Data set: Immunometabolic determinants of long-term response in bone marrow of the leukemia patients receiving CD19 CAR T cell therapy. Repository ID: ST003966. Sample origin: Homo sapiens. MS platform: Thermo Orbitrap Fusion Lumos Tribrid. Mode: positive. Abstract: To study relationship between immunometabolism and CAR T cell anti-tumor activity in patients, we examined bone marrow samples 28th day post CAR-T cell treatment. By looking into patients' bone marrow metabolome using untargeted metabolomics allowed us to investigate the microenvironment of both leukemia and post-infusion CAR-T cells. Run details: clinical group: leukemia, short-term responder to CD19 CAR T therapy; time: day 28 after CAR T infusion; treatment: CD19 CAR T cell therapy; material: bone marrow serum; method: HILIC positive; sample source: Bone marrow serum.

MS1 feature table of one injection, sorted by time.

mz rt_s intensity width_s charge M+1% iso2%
374.9626 458 5.6e5 10 - - -
140.0682 458 4.8e5 20 - - -
229.0058 458 1.9e5 19 - - -
187.0125 458 1.7e5 6 - - -
271.0024 459 8.7e5 9 - - -
313.2351 459 6.7e5 31 1 22 -
170.0246 459 4.2e5 4 - - -
148.0427 459 2.7e5 6 - - -
102.0372 459 1.7e5 4 - - -
355.2819 459 1.6e5 21 - - -
176.1282 459 4.4e5 5 - - -
269.0120 459 3.9e5 7 - - -
198.1101 459 3.7e5 4 - - -
118.9716 459 2.6e5 13 - - -
165.0635 460 1.8e6 3 1 6 -
201.9839 460 1.5e6 4 - - -
173.0785 460 7.9e5 40 - - -
267.9300 460 7.5e5 4 - - -
74.0964 460 7.1e5 16 - - -
245.9479 460 6.9e5 3 - - -
187.0453 460 5.1e5 4 - - -
349.9328 460 3.6e5 3 - - -
263.1369 460 3.6e5 8 - - -
271.9730 460 2.0e5 24 - - -
223.9659 460 1.9e5 3 - - -
280.9543 460 1.7e5 19 - - -
431.9359 460 1.7e5 3 - - -
143.0815 460 7.6e5 3 - - -
298.0251 460 6.5e5 3 - - -
134.0188 460 5.7e5 3 - - -
90.0550 460 3.0e5 5 - - -
213.0110 460 3.0e5 2 - - -
327.2507 461 4.0e5 31 - - -
295.0141 461 2.2e5 2 - - -
191.0291 461 2.0e5 3 - - -
231.0352 461 1.7e5 3 - - -
380.0281 461 1.6e5 3 - - -
117.0658 462 9.4e5 2 - - -
344.9845 462 5.7e5 19 - - -
246.9511 462 3.4e5 16 - - -
322.9703 462 2.7e5 17 - - -
426.9876 462 2.4e5 25 - - -
104.0706 462 1.1e6 3 - - -
147.0029 462 2.4e5 28 - - -
117.0658 463 1.5e6 3 1 4 -
161.0298 463 8.4e5 4 - - -
230.0377 463 6.5e5 3 - - -
243.0330 463 2.9e5 3 - - -
325.0360 463 2.8e5 4 - - -
83.0604 463 5.6e5 18 - - -
139.0478 463 5.1e5 4 - - -
104.9968 463 2.8e5 17 - - -
252.1572 463 2.0e5 25 - - -
125.1073 464 5.4e5 13 - - -
192.1230 464 2.5e5 4 - - -
214.1050 464 2.3e5 3 - - -
186.9863 464 1.9e5 7 - - -
158.9641 464 2.0e5 26 - - -
118.0862 465 7.5e5 31 - - -
178.2898 465 2.1e5 3 - - -
128.9535 465 1.1e6 16 - - -
125.1073 465 6.7e5 3 - - -
74.0964 466 7.4e5 6 - - -
225.1211 467 1.6e6 4 1 10 -
83.0603 467 5.9e5 4 - - -
247.1030 467 4.0e5 4 - - -
129.0659 467 2.9e5 3 - - -
141.0659 467 6.7e5 5 - - -
180.9785 468 2.4e5 20 - - -
140.0931 468 2.3e5 10 - - -
262.9817 469 5.1e5 20 1 11 -
80.9478 469 2.8e5 24 - - -
198.9954 469 2.1e5 3 - - -
125.1073 470 7.2e5 3 - - -
124.0869 470 4.4e5 16 - - -
160.1332 471 4.6e5 4 - - -
217.1047 471 1.9e6 29 1 8 -
261.1311 471 4.2e5 62 - - -
118.1226 471 4.0e5 20 - - -
110.0270 471 3.5e5 2 - - -
153.9910 471 2.3e5 3 - - -
245.0996 471 1.9e5 23 - - -
125.1073 472 7.5e5 12 1 9 -
83.0604 472 7.0e5 6 - - -
155.0816 472 2.0e5 4 - - -
130.1590 472 2.0e5 17 - - -
74.0964 474 9.2e5 13 - - -
106.0862 474 3.8e5 21 - - -
532.2512 474 2.9e5 13 1 42 -
146.0812 474 2.4e5 5 - - -
198.0874 474 1.9e5 4 - - -
112.0505 474 1.9e5 4 - - -
308.2797 474 1.7e5 16 - - -
306.0487 474 6.0e5 3 - - -
350.0123 474 4.4e5 4 - - -
328.0306 474 4.1e5 3 - - -
103.0386 475 5.2e5 2 - - -
178.0865 475 1.8e5 4 - - -
348.1003 475 3.3e5 2 - - -
172.1331 475 2.0e5 3 - - -
202.2166 475 1.9e5 21 - - -
144.1019 476 1.2e6 4 - - -
298.0251 476 1.0e6 4 - - -
216.0220 476 5.8e5 6 - - -
258.0324 476 2.7e5 5 - - -
125.0209 477 1.4e6 5 - - -
178.2876 477 6.6e5 4 - - -
340.0352 477 1.9e5 4 - - -
176.0294 477 1.9e6 5 - - -
345.1994 477 1.4e6 2 - - -
200.0683 477 7.8e5 4 - - -
327.0515 477 7.1e5 4 - - -
178.2902 477 5.3e5 5 - - -
287.0592 477 4.7e5 4 - - -
161.8293 477 4.3e5 4 - - -
189.1233 477 4.3e5 5 - - -
369.0621 477 3.3e5 3 - - -
212.9915 477 2.3e5 6 - - -
86.0600 478 9.7e5 4 - - -
85.0284 478 5.4e5 4 - - -
164.3534 478 3.1e5 3 - - -
159.9174 478 3.0e5 3 - - -
211.1051 478 2.7e5 5 - - -
160.0972 478 2.6e5 4 - - -
245.0486 478 8.3e5 5 - - -
162.3979 478 2.1e5 3 - - -
147.0764 479 2.5e5 10 - - -
398.1001 479 2.3e5 3 - - -
114.0661 479 8.5e5 2 - - -
287.0703 479 8.2e5 3 - - -
369.0732 479 1.8e5 2 - - -
438.1797 481 7.5e5 3 - - -
118.0862 481 5.6e5 7 - - -
482.1435 481 4.4e5 4 - - -
194.1174 481 3.1e5 6 - - -
285.1284 481 2.1e6 3 1 10 -
133.0736 481 1.6e6 3 - - -
416.1979 481 6.5e5 2 - - -
460.1616 481 5.6e5 3 - - -
170.0326 481 5.1e5 3 - - -
146.0924 481 4.2e5 5 - - -
210.0849 482 8.9e5 4 - - -
365.0687 482 1.7e5 4 - - -
258.0438 482 5.0e5 4 - - -
126.1365 483 1.7e6 18 - - -
128.9535 483 3.8e5 2 - - -
139.1230 483 3.1e5 25 - - -
158.1540 483 1.6e5 27 - - -
173.0785 484 4.9e5 18 - - -
399.2506 484 3.9e5 79 - - -
351.0010 484 2.0e5 7 - - -
172.1332 484 1.3e6 4 1 9 -
80.9478 485 2.6e5 7 - - -
140.0019 485 6.2e5 9 - - -
135.0028 485 1.8e5 9 - - -
344.9846 485 1.8e5 7 - - -
144.1019 486 8.1e5 2 - - -
83.0603 486 7.4e5 10 - - -
377.1664 486 2.0e5 52 - - -
244.9541 486 2.0e5 6 - - -
158.9640 486 1.7e5 8 - - -
226.9880 486 1.7e5 6 - - -
278.1388 487 4.2e5 31 - - -
262.9817 487 3.6e5 8 - - -
504.2651 487 5.6e5 4 1 19 -
509.2202 487 2.6e5 4 1 23 -
74.0964 488 1.1e6 11 - - -
175.1077 489 1.3e6 4 1 7 -
219.0717 489 6.4e5 4 - - -
124.0869 489 5.7e5 16 - - -
328.0356 489 1.7e5 10 - - -
197.0896 489 1.3e6 4 1 7 -
225.2075 489 7.5e5 28 - - -
106.0862 489 6.6e5 14 - - -
246.0326 489 3.6e5 9 - - -
363.0282 489 2.5e5 2 - - -
251.1367 489 2.5e5 12 - - -
387.0727 489 2.0e5 2 - - -
180.0034 489 1.7e5 8 - - -
140.0430 490 7.4e5 3 - - -
446.1097 490 4.9e5 3 1 14 -
162.0250 490 4.2e5 4 - - -
303.0653 490 2.8e5 3 - - -
74.0600 491 2.0e6 4 - - -
269.1244 491 6.0e5 4 - - -
455.1101 491 6.0e5 4 1 14 -
291.1065 491 2.9e5 4 - - -
312.0658 491 1.8e5 2 - - -
102.0549 491 1.9e6 4 1 4 -
107.0603 491 2.5e5 4 - - -
202.2166 491 1.8e5 69 - - -
314.0701 492 1.2e6 5 1 9 -
465.1939 492 8.3e5 4 1 18 -
323.0703 492 8.0e5 4 - - -
464.1100 492 5.6e5 4 - - -
420.1466 492 3.7e5 4 1 29 -
279.1064 492 3.6e5 3 - - -
101.0709 492 3.5e5 4 - - -
442.1284 492 3.1e5 4 - - -
429.1467 492 3.0e5 2 - - -
231.1452 492 2.9e5 4 - - -
433.1281 492 2.8e5 4 - - -
473.1103 492 2.7e5 2 - - -
487.1758 492 2.2e5 4 - - -
301.0886 492 2.1e5 3 - - -
451.1290 492 2.0e5 2 - - -
460.2387 492 1.5e6 4 1 23 4
182.1152 493 6.8e5 4 1 9 -
104.0706 493 4.7e5 2 - - -
161.1302 493 2.3e5 4 - - -
101.0597 494 2.4e5 5 - - -
104.0706 494 7.2e5 2 - - -
118.0862 494 6.8e5 15 - - -
134.0812 494 2.7e5 4 - - -
406.1321 494 2.6e5 5 - - -
86.0600 495 3.2e5 4 - - -
367.1498 495 2.7e5 3 1 22 -
174.0874 495 1.8e5 5 - - -
90.0550 495 2.0e6 4 1 3 -
134.0188 495 2.8e5 4 - - -
178.2886 495 1.9e5 4 - - -
120.0030 496 5.9e5 2 - - -
443.1498 496 4.7e5 4 1 17 -
247.0578 496 4.5e5 4 - - -
291.0218 496 4.1e5 4 - - -
421.1680 497 1.7e6 4 1 18 -
80.1310 497 1.1e6 4 - - -
269.0397 497 3.8e5 4 - - -
399.1861 497 1.7e5 3 - - -
217.1296 497 1.4e6 4 1 9 -
250.1779 497 1.8e5 26 - - -
220.1333 497 1.8e5 26 - - -
102.0372 497 1.8e5 4 - - -
170.0246 497 1.7e5 2 - - -
120.0032 498 1.7e6 4 - - -
126.1365 498 1.6e6 14 - - -
118.0863 498 1.0e6 6 1 6 -
295.1289 498 3.8e5 3 1 22 -
122.0812 498 3.5e5 14 - - -
332.0330 498 3.1e5 4 - - -
266.1728 498 2.6e5 9 - - -
354.0148 498 2.5e5 5 - - -
304.1756 498 2.4e5 4 - - -
408.3086 498 1.7e5 10 - - -
212.9746 498 8.0e5 5 - - -
76.0393 498 5.8e5 4 - - -
203.0527 498 3.6e5 2 - - -
302.9695 498 2.9e5 3 - - -
259.0925 498 2.8e5 3 - - -
201.0305 498 2.4e5 3 - - -
166.0862 498 2.2e5 6 - - -
161.0241 498 1.9e5 2 - - -
281.0485 498 1.9e5 3 - - -
270.9333 498 1.9e5 5 - - -
179.0486 498 1.9e5 3 - - -
259.0054 498 1.7e5 3 - - -
377.1417 499 1.8e6 3 1 18 3
358.9962 499 5.6e5 3 1 16 -
402.9601 499 5.0e5 3 - - -
380.9780 499 4.1e5 3 1 13 -
87.0440 499 3.7e5 5 - - -
399.1237 500 4.7e5 3 - - -
168.0995 500 2.6e5 3 - - -
417.1981 500 1.8e5 4 - - -
202.0063 500 1.7e5 8 - - -
283.0835 500 4.0e5 2 - - -
261.1017 500 2.3e5 3 - - -
244.0751 500 2.3e5 3 - - -
140.0019 501 8.5e5 15 1 6 -
124.0869 501 6.3e5 8 - - -
176.1282 501 3.3e5 4 - - -
97.0760 501 2.9e5 30 - - -
284.0095 501 2.3e5 8 - - -
314.0849 501 7.3e5 4 1 11 -
274.0922 501 6.4e5 4 1 10 -
336.0667 501 4.0e5 3 - - -
202.1802 501 1.7e5 25 - - -
261.1447 502 9.9e5 4 - - -
283.1266 502 2.9e5 4 - - -
305.1086 502 2.3e5 3 - - -
74.0964 503 1.2e6 8 - - -
125.1073 503 9.6e5 26 - - -
186.9954 503 1.3e6 8 1 5 -
333.1158 503 1.0e6 4 1 12 -
328.1604 503 8.7e5 4 1 10 -
268.9985 503 5.3e5 7 - - -
355.0976 503 2.5e5 3 - - -
140.0019 504 9.5e5 3 - - -
181.0285 504 6.0e5 25 - - -
247.1667 504 5.6e5 63 - - -
532.2515 504 4.5e5 26 - - -
128.9535 504 4.1e5 5 - - -
241.0234 504 1.8e5 15 - - -
124.0869 504 5.9e5 3 1 8 -
262.9817 504 3.1e5 7 - - -
265.1772 504 2.8e5 87 - - -
88.0757 504 2.0e5 26 - - -
106.0862 505 8.0e5 11 - - -
281.1133 505 7.6e5 3 1 16 -
191.1027 505 3.1e5 3 - - -
180.9785 505 3.0e5 8 - - -
110.0712 505 2.4e5 2 - - -
325.0773 505 2.1e5 2 - - -
80.9478 505 2.0e5 13 - - -
270.0019 505 1.9e5 4 - - -
213.0846 505 1.7e5 3 - - -
240.0729 506 3.2e5 2 - - -
262.0548 506 2.7e5 2 - - -
210.0172 506 2.1e5 3 - - -
166.0532 507 1.0e6 5 - - -
219.0854 507 7.8e5 2 - - -
362.0952 507 5.4e5 2 - - -
188.0352 507 3.3e5 8 - - -
380.0168 507 1.9e5 4 - - -
110.0713 507 8.6e5 3 - - -
180.0769 507 5.3e5 4 - - -
189.1234 507 5.0e5 2 - - -
95.0604 507 4.2e5 5 - - -
248.0659 507 3.1e5 5 - - -
264.1186 507 2.7e5 3 - - -
179.0926 507 2.2e5 4 - - -
152.0818 507 1.7e5 2 - - -
226.0841 508 1.2e6 3 - - -
178.2902 508 9.6e5 2 - - -
316.1633 508 8.3e5 2 - - -
426.1616 508 5.4e5 3 - - -
277.0835 508 3.9e5 2 - - -
486.2198 508 2.8e5 5 - - -
70.0224 508 2.7e5 3 - - -
70.0236 508 2.3e5 3 - - -
400.0503 508 1.8e5 5 - - -
124.9998 508 1.2e6 3 - - -
336.0875 508 1.1e6 3 - - -
102.0550 508 1.0e6 4 - - -
86.0964 508 7.3e5 4 - - -
98.9841 508 6.8e5 3 - - -
80.0495 508 6.7e5 4 - - -
79.0416 508 3.1e5 4 - - -
112.0393 508 2.3e5 5 - - -
442.1266 508 2.0e5 4 - - -
127.1398 508 1.8e5 7 - - -
148.0734 509 1.6e6 3 - - -
131.0469 509 5.7e5 3 - - -
293.1456 510 6.4e5 2 - - -
453.2453 510 3.2e5 3 2 56 -
475.2276 510 3.0e5 3 - - -
85.0284 510 2.8e5 4 - - -
349.0650 510 1.9e5 5 - - -
477.1610 510 1.7e5 3 - - -
315.1277 510 1.3e6 5 1 13 -
129.0659 510 5.7e5 12 - - -
371.0469 510 2.6e5 5 - - -
152.0318 511 1.7e6 5 - - -
337.1095 511 1.5e6 4 1 10 -
527.1421 511 7.7e5 4 - - -
331.0926 511 6.3e5 6 - - -
185.0323 511 4.5e5 5 - - -
353.0745 511 3.4e5 5 - - -
505.1604 511 2.2e5 3 - - -
521.1255 511 1.7e5 3 - - -
74.0964 511 1.0e6 3 - - -
83.0604 511 9.4e5 4 - - -
104.9923 512 8.9e5 3 - - -
212.1006 512 6.9e5 3 - - -
190.1187 512 5.0e5 3 - - -
175.0827 512 3.6e5 3 - - -
132.0655 512 1.8e5 8 - - -
126.1365 512 1.3e6 3 - - -
511.1741 512 5.8e5 2 1 12 -
533.1561 512 3.2e5 4 1 22 -
290.0661 512 1.8e5 4 - - -
157.1699 513 1.9e5 8 - - -
150.0137 514 1.4e6 4 - - -
80.1310 514 9.9e5 7 - - -
318.0649 514 6.0e5 4 - - -
88.0393 514 3.9e5 4 - - -
277.0383 514 3.0e5 4 - - -
126.1365 514 1.5e6 18 - - -
104.9923 514 1.3e6 3 - - -
74.0964 514 1.3e6 21 - - -
124.0869 514 6.7e5 13 - - -
251.1003 514 2.0e5 10 - - -
268.9983 514 1.8e5 4 - - -
232.0364 514 1.8e5 4 - - -
202.1802 514 1.7e5 31 - - -
150.0761 515 3.4e5 4 - - -
302.1599 515 2.7e5 2 - - -
383.1159 516 9.5e5 2 - - -
345.0756 516 6.7e5 4 1 9 -
139.9879 516 3.0e5 10 - - -
323.0939 516 2.2e5 3 - - -
220.0193 516 1.7e5 4 - - -
331.0601 517 1.0e6 3 - - -
106.0862 517 1.0e6 16 - - -
279.1010 517 5.9e5 2 - - -
497.1586 517 3.3e5 3 1 19 -
303.0614 517 3.1e5 3 - - -
321.0340 517 2.5e5 2 - - -
485.0953 517 2.3e5 3 - - -
499.1106 517 2.1e5 2 - - -
